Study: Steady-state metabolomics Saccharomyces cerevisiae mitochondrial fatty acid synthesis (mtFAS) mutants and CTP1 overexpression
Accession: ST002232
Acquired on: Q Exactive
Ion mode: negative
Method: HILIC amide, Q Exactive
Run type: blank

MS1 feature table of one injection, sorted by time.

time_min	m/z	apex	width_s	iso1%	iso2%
4.35	119.045	2.7e6	2	-	-
4.35	268.095	2.6e6	3	-	-
4.35	276.100	2.6e6	2	-	-
4.35	176.094	2.5e6	3	-	-
4.35	242.105	2.5e6	3	-	-
4.35	209.058	2.2e6	2	-	-
4.35	208.063	2.2e6	2	-	-
4.35	228.101	2.1e6	2	-	-
4.36	153.992	2.3e6	1	-	-
4.39	131.041	2.4e6	3	-	-
4.39	82.041	5.0e6	2	-	-
4.39	82.030	4.5e6	3	-	-
4.42	82.041	2.9e6	1	-	-
4.42	106.038	2.6e6	2	-	-
4.42	131.041	2.2e6	1	-	-
4.44	94.005	2.7e6	1	-	-
4.44	82.030	2.6e6	1	-	-
4.46	186.079	9.2e6	1	-	-
4.46	213.089	7.5e6	1	-	-
4.46	198.079	6.6e6	1	-	-
4.46	150.067	5.7e6	1	-	-
4.46	225.089	5.6e6	1	-	-
4.46	184.063	5.2e6	1	-	-
4.46	146.073	5.1e6	1	-	-
4.46	82.041	5.0e6	1	-	-
4.46	158.047	4.7e6	1	-	-
4.46	161.083	4.4e6	1	-	-
4.46	82.030	4.0e6	1	-	-
4.46	200.094	3.8e6	1	-	-
4.46	185.083	3.6e6	1	-	-
4.46	210.079	3.5e6	1	-	-
4.46	237.089	3.4e6	1	-	-
4.46	211.074	3.2e6	1	-	-
4.46	174.079	3.1e6	1	-	-
4.46	212.094	3.1e6	1	-	-
4.46	252.100	3.0e6	1	-	-
4.46	148.063	2.8e6	1	-	-
4.46	108.057	2.6e6	1	-	-
4.46	162.079	2.5e6	1	-	-
4.46	190.074	2.4e6	1	-	-
4.46	134.073	2.4e6	1	-	-
4.46	81.046	2.3e6	1	-	-
4.46	223.074	2.3e6	1	-	-
4.46	239.105	2.3e6	1	-	-
4.46	119.062	2.2e6	1	-	-
4.46	146.056	2.2e6	1	-	-
4.47	134.895	8.3e6	1	-	-
4.50	155.037	6.6e6	3	-	-
4.50	82.041	6.5e6	2	-	-
4.50	82.030	5.1e6	1	-	-
4.50	156.057	4.9e6	2	-	-
4.50	148.063	5.1e6	2	-	-
4.50	162.079	3.8e6	2	-	-
4.50	104.026	2.8e6	2	-	-
4.50	151.052	2.5e6	2	-	-
4.50	266.116	2.5e6	2	-	-
4.50	130.046	2.4e6	2	-	-
4.50	240.089	2.3e6	2	-	-
4.53	110.036	6.7e6	1	-	-
4.53	82.041	6.3e6	1	-	-
4.53	82.030	5.8e6	2	-	-
4.53	108.057	3.8e6	1	-	-
4.53	81.046	3.1e6	1	-	-
4.53	106.038	3.0e6	2	-	-
4.53	97.005	2.9e6	3	-	-
4.53	135.057	2.5e6	2	-	-
4.53	97.041	2.2e6	1	-	-
4.55	110.036	5.1e6	2	-	-
4.57	253.084	2.6e6	2	-	-
4.58	136.892	5.0e6	4	-	-
4.58	115.921	4.0e6	1	-	-
4.58	132.868	3.8e6	3	-	-
4.58	169.834	3.0e6	3	-	-
4.58	167.837	2.9e6	3	-	-
4.58	153.992	2.6e6	3	-	-
4.58	248.973	2.4e6	2	-	-
4.58	112.986	2.2e6	2	-	-
4.59	82.030	5.0e6	4	-	-
4.59	158.036	3.9e6	3	-	-
4.59	94.005	2.9e6	3	-	-
4.59	165.042	2.7e6	2	-	-
4.59	172.052	2.7e6	3	-	-
4.60	237.089	6.7e6	3	15	-
4.60	82.041	6.2e6	2	-	-
4.60	202.074	5.8e6	3	-	-
4.60	148.063	5.7e6	3	-	-
4.60	227.105	5.5e6	3	-	-
4.60	162.079	4.7e6	3	-	-
4.60	199.074	4.5e6	3	-	-
4.60	135.068	4.2e6	3	-	-
4.60	224.094	3.7e6	3	-	-
4.60	134.073	3.5e6	3	-	-
4.60	278.116	3.1e6	2	-	-
4.60	81.046	3.0e6	1	-	-
4.60	197.083	2.6e6	3	-	-
4.60	305.127	2.5e6	3	-	-
4.60	203.058	2.4e6	3	-	-
4.60	250.085	2.4e6	2	-	-
4.60	240.089	2.3e6	6	-	-
4.62	293.127	2.7e6	2	-	-
4.62	253.121	2.6e6	2	-	-
4.62	202.110	2.2e6	4	-	-
4.62	280.131	2.2e6	2	-	-
4.64	81.046	2.8e6	7	-	-
4.64	130.046	2.5e6	5	-	-
4.65	174.067	3.6e6	6	-	-
4.65	94.005	3.5e6	2	-	-
4.65	93.021	2.3e6	1	-	-
4.65	175.026	2.1e6	3	-	-
4.66	200.094	6.8e6	3	-	-
4.66	82.041	5.4e6	2	-	-
4.66	174.079	5.0e6	3	-	-
4.66	239.105	4.7e6	3	-	-
4.66	188.094	4.2e6	3	-	-
4.66	279.111	2.6e6	3	-	-
4.66	282.111	2.1e6	2	-	-
4.66	211.074	6.3e6	7	11	-
4.66	210.079	5.9e6	5	-	-
4.66	212.094	5.6e6	3	-	-
4.66	227.105	4.8e6	3	-	-
4.66	264.100	4.1e6	2	-	-
4.66	266.116	4.0e6	3	-	-
4.66	241.084	3.4e6	4	-	-
4.66	251.105	3.4e6	3	-	-
4.66	238.085	3.4e6	3	-	-
4.66	278.116	3.3e6	2	-	-
4.66	201.090	3.2e6	4	-	-
4.66	226.074	3.0e6	7	-	-
4.66	224.094	3.0e6	3	-	-
4.66	240.100	2.5e6	2	-	-
4.66	305.127	2.4e6	2	-	-
4.66	253.121	2.4e6	2	-	-
4.66	254.116	2.4e6	2	-	-
4.66	227.069	2.3e6	6	-	-
4.66	291.111	2.3e6	3	-	-
4.66	276.100	2.2e6	1	-	-
4.66	293.127	2.2e6	2	-	-
4.66	215.105	2.2e6	2	-	-
4.67	252.100	6.3e6	4	-	-
4.67	196.063	5.9e6	6	-	-
4.67	155.037	5.3e6	13	-	-
4.67	223.074	4.2e6	3	-	-
4.67	82.030	4.2e6	2	-	-
4.67	131.041	2.8e6	13	-	-
4.67	197.058	2.2e6	4	-	-
4.68	82.030	4.3e6	4	-	-
4.68	82.041	4.1e6	4	-	-
4.68	106.038	3.3e6	1	-	-
4.72	216.053	2.3e6	2	-	-
4.74	82.030	5.0e6	1	-	-
4.74	107.038	3.7e6	2	-	-
4.75	82.041	6.4e6	3	-	-
4.75	96.057	6.3e6	3	-	-
4.75	81.046	3.1e6	1	-	-
4.75	178.062	2.3e6	3	-	-
4.75	123.057	6.0e6	3	-	-
4.75	138.068	3.1e6	3	-	-
4.75	135.057	2.7e6	5	-	-
4.76	82.030	4.9e6	2	-	-
4.77	134.895	7.5e6	1	-	-
4.77	93.021	2.4e6	1	-	-
4.77	121.041	6.1e6	3	-	-
4.77	216.089	4.8e6	3	9	-
4.77	94.005	4.5e6	1	-	-
4.77	228.089	3.8e6	3	-	-
4.77	119.062	3.5e6	3	-	-
4.77	243.100	3.4e6	3	-	-
4.77	229.084	3.3e6	3	-	-
4.77	212.058	3.0e6	3	-	-
4.77	81.046	2.9e6	2	-	-
4.77	255.100	2.9e6	3	-	-
4.77	189.042	2.7e6	3	-	-
4.77	203.094	2.6e6	9	-	-
4.77	136.015	2.4e6	3	-	-
4.77	278.116	2.4e6	2	-	-
4.77	240.100	2.3e6	2	-	-
4.77	226.085	2.2e6	3	-	-
4.77	267.100	2.2e6	3	-	-
4.77	215.069	2.1e6	3	-	-
4.81	151.026	2.2e6	3	-	-
4.82	94.005	3.9e6	1	-	-
4.82	125.036	3.5e6	2	-	-
4.82	108.040	3.2e6	3	-	-
4.82	94.041	2.3e6	2	-	-
4.83	173.083	9.7e6	3	10	-
4.83	158.047	9.0e6	3	9	-
4.83	211.074	8.6e6	3	-	-
4.83	200.094	8.6e6	3	-	-
4.83	252.100	8.6e6	2	14	12
4.83	237.089	8.5e6	2	10	-
4.83	210.079	8.2e6	3	11	-
4.83	161.084	8.2e6	3	-	-
4.83	202.074	8.0e6	3	-	-
4.83	185.083	7.7e6	3	16	24
4.83	212.094	7.6e6	3	7	23
4.83	189.078	7.5e6	2	13	-
4.83	174.079	7.2e6	2	-	-
4.83	82.041	7.1e6	2	-	-
4.83	188.058	7.1e6	3	5	-
4.83	162.068	7.0e6	2	-	-
4.83	119.025	7.0e6	3	-	-
4.83	148.063	6.9e6	2	-	-
4.83	177.078	6.8e6	3	-	-
4.83	227.105	6.6e6	2	-	-
4.83	182.047	6.5e6	3	-	-
4.83	223.074	6.5e6	2	-	-
4.83	188.094	6.2e6	2	-	-
4.83	239.105	6.1e6	2	-	-
4.83	216.089	6.0e6	3	-	-
4.83	162.079	6.0e6	2	-	-
4.83	200.058	6.0e6	3	-	-
4.83	187.074	5.8e6	2	-	-
4.83	170.047	5.6e6	2	-	-
4.83	264.100	5.5e6	2	-	-
4.83	82.030	5.4e6	3	-	-
4.83	190.074	5.3e6	3	-	-
4.83	169.052	5.3e6	3	-	-
4.83	229.084	5.2e6	2	-	-
4.83	142.041	5.2e6	3	-	-
4.83	201.090	5.0e6	2	-	-
4.83	158.036	4.9e6	3	-	-
4.83	160.063	4.9e6	2	-	-
4.83	146.047	4.8e6	2	-	-
4.83	199.074	4.8e6	3	-	-
4.83	135.068	4.7e6	2	-	-
4.83	228.089	4.6e6	3	-	-
4.83	201.078	4.6e6	3	-	-
4.83	243.100	4.5e6	3	-	-
4.83	266.116	4.5e6	2	-	-
4.83	241.084	4.3e6	2	-	-
4.83	199.063	4.3e6	3	-	-
4.83	226.074	4.2e6	2	-	-
4.83	238.085	4.1e6	3	-	-
4.83	224.094	4.0e6	2	-	-
4.83	212.058	4.0e6	2	-	-
4.83	279.111	4.0e6	2	-	-
4.83	185.047	3.9e6	3	-	-
4.83	240.100	3.9e6	2	-	-
4.83	251.105	3.9e6	2	-	-
4.83	134.073	3.8e6	2	-	-
4.83	255.100	3.8e6	2	-	-
4.83	172.052	3.6e6	3	-	-
4.83	227.069	3.6e6	2	-	-
4.83	305.127	3.5e6	2	-	-
4.83	253.084	3.5e6	2	-	-
4.83	186.042	3.4e6	2	-	-
4.83	81.046	3.4e6	3	-	-
4.83	181.052	3.4e6	3	-	-
4.83	203.058	3.4e6	3	-	-
4.83	134.060	3.4e6	2	-	-
4.83	176.047	3.4e6	3	-	-
4.83	189.042	3.3e6	3	-	-
4.83	215.105	3.3e6	2	-	-
4.83	174.042	3.2e6	3	-	-
4.83	97.005	3.2e6	3	-	-
4.83	230.105	3.1e6	2	-	-
4.83	267.100	3.1e6	2	-	-
4.83	240.089	3.1e6	2	-	-
4.83	191.094	3.1e6	2	-	-
4.83	132.040	3.0e6	2	-	-
4.83	197.083	2.9e6	2	-	-
4.83	293.127	2.9e6	2	-	-
4.83	226.085	2.9e6	2	-	-
4.83	278.116	2.9e6	2	-	-
4.83	170.073	2.8e6	3	-	-
4.83	269.115	2.8e6	2	-	-
4.83	151.063	2.8e6	2	-	-
4.83	250.085	2.8e6	2	-	-
4.83	176.058	2.8e6	3	-	-
4.83	215.069	2.8e6	3	-	-
4.83	242.105	2.8e6	2	-	-
4.83	282.111	2.7e6	2	-	-
4.83	228.100	2.7e6	2	-	-
4.83	190.062	2.7e6	3	-	-
4.83	213.078	2.7e6	2	-	-
4.83	195.068	2.7e6	2	-	-
4.83	179.058	2.7e6	3	-	-
4.83	133.060	2.7e6	2	-	-
4.83	291.111	2.6e6	2	-	-
4.83	222.079	2.6e6	2	-	-
4.83	254.116	2.6e6	2	-	-
4.83	230.068	2.6e6	3	-	-
4.83	130.046	2.6e6	12	-	-
4.83	217.073	2.6e6	2	-	-
4.83	214.110	2.5e6	2	-	-
4.83	218.105	2.5e6	2	-	-
4.83	268.095	2.5e6	2	-	-
4.83	165.042	2.5e6	3	-	-
4.83	226.110	2.5e6	2	-	-
4.83	173.058	2.5e6	2	-	-
4.83	216.053	2.4e6	2	-	-
4.83	218.068	2.4e6	3	-	-
4.83	102.010	2.4e6	7	-	-
4.83	280.132	2.4e6	2	-	-
4.83	176.094	2.3e6	3	-	-
4.83	253.121	2.3e6	2	-	-
4.83	198.042	2.3e6	3	-	-
4.83	208.063	2.3e6	2	-	-
4.83	163.026	2.3e6	3	-	-
4.83	249.089	2.3e6	3	-	-
4.83	294.111	2.2e6	2	-	-
4.83	280.095	2.2e6	2	-	-
4.83	241.121	2.2e6	2	-	-
4.83	303.111	2.2e6	2	-	-
4.83	204.053	2.2e6	3	-	-
4.83	215.058	2.2e6	3	-	-
4.83	139.052	2.2e6	2	-	-
4.83	235.074	2.1e6	2	-	-
4.83	193.073	2.1e6	2	-	-
4.83	201.042	2.1e6	3	-	-
4.85	93.021	3.5e6	1	-	-
4.86	85.004	4.6e6	23	-	-
4.88	116.026	9.0e6	3	9	-
4.88	89.015	7.0e6	3	9	-
4.88	117.021	4.2e6	24	-	-
4.88	141.021	3.6e6	3	-	-
4.88	124.015	3.4e6	1	-	-
4.88	121.028	2.9e6	4	-	-
4.88	118.005	2.7e6	3	-	-
4.88	144.044	2.2e6	3	-	-
4.91	106.037	3.2e6	2	-	-
4.91	136.015	2.4e6	1	-	-
4.92	174.042	2.6e6	7	-	-
4.92	175.026	2.4e6	1	-	-
4.93	134.895	1.0e7	2	-	-
4.94	82.041	6.3e6	1	-	-
4.94	82.030	4.7e6	3	-	-
4.94	187.074	4.0e6	9	-	-
4.94	134.060	2.9e6	7	-	-
4.94	130.046	2.5e6	10	-	-
4.94	278.116	2.4e6	7	-	-
4.95	216.053	2.3e6	4	-	-
4.96	131.041	3.0e6	4	-	-
4.99	82.041	5.4e6	2	-	-
4.99	143.037	5.8e6	12	-	-
4.99	185.083	5.4e6	7	-	-
4.99	162.079	4.0e6	2	-	-
4.99	81.046	3.7e6	2	-	-
4.99	201.078	3.3e6	7	-	-
4.99	119.062	3.2e6	7	-	-
4.99	177.042	2.8e6	7	-	-
4.99	79.030	2.4e6	12	-	-
4.99	131.045	2.3e6	3	-	-
5.00	110.036	7.4e6	3	-	-
5.00	159.031	7.0e6	16	-	-
5.00	94.005	3.5e6	1	-	-
5.00	98.025	2.3e6	2	-	-
5.01	82.041	4.4e6	1	-	-
5.03	94.005	4.3e6	1	-	-
5.03	93.021	2.4e6	1	-	-
5.03	124.015	2.2e6	1	-	-
5.03	175.063	1.0e7	9	-	-
5.03	136.052	1.0e7	9	-	-
5.03	107.025	9.3e6	12	-	-
5.03	173.047	9.1e6	16	-	-
5.03	150.067	8.8e6	2	9	-
5.03	173.083	8.5e6	2	-	-
5.03	161.047	8.2e6	9	-	-
5.03	149.047	8.0e6	9	7	-
5.03	123.057	7.6e6	9	-	-
5.03	200.094	7.4e6	1	14	-
5.03	146.073	7.3e6	9	-	-
5.03	96.057	7.1e6	1	-	-
5.03	82.041	7.1e6	1	-	-
5.03	161.084	7.0e6	1	-	-
5.03	177.078	6.6e6	9	-	-
5.03	162.068	6.5e6	2	-	-
5.03	82.030	6.5e6	4	-	-
5.03	156.057	6.4e6	1	-	-
5.03	147.031	6.3e6	9	-	-
5.03	202.074	6.2e6	2	-	-
5.03	174.079	6.0e6	1	-	-
5.03	189.078	5.9e6	3	12	-
5.03	160.052	5.9e6	9	-	-
5.03	95.025	5.9e6	12	-	-
5.03	133.041	5.7e6	2	-	-
5.03	183.068	5.7e6	3	13	-
5.03	162.079	5.6e6	1	-	-
5.03	121.041	5.3e6	1	-	-
5.03	212.094	5.1e6	1	-	-
5.03	148.063	4.8e6	1	-	-
5.03	107.038	4.7e6	1	-	-
5.03	150.031	4.7e6	2	-	-
5.03	164.047	4.6e6	2	-	-
5.03	135.032	4.6e6	9	-	-
5.03	135.068	4.5e6	1	-	-
5.03	108.021	4.5e6	9	-	-
5.03	158.073	4.4e6	1	-	-
5.03	190.074	4.4e6	2	-	-
5.03	188.094	4.3e6	1	-	-
5.03	111.020	4.3e6	9	-	-
5.03	134.073	4.1e6	1	-	-
5.03	81.046	4.0e6	2	-	-
5.03	223.074	4.0e6	3	-	-
5.03	108.057	3.8e6	2	-	-
5.03	228.089	3.8e6	1	-	-
5.03	138.068	3.7e6	1	-	-
5.03	137.036	3.5e6	2	-	-
5.03	201.090	3.5e6	1	-	-
5.03	204.089	3.4e6	1	-	-
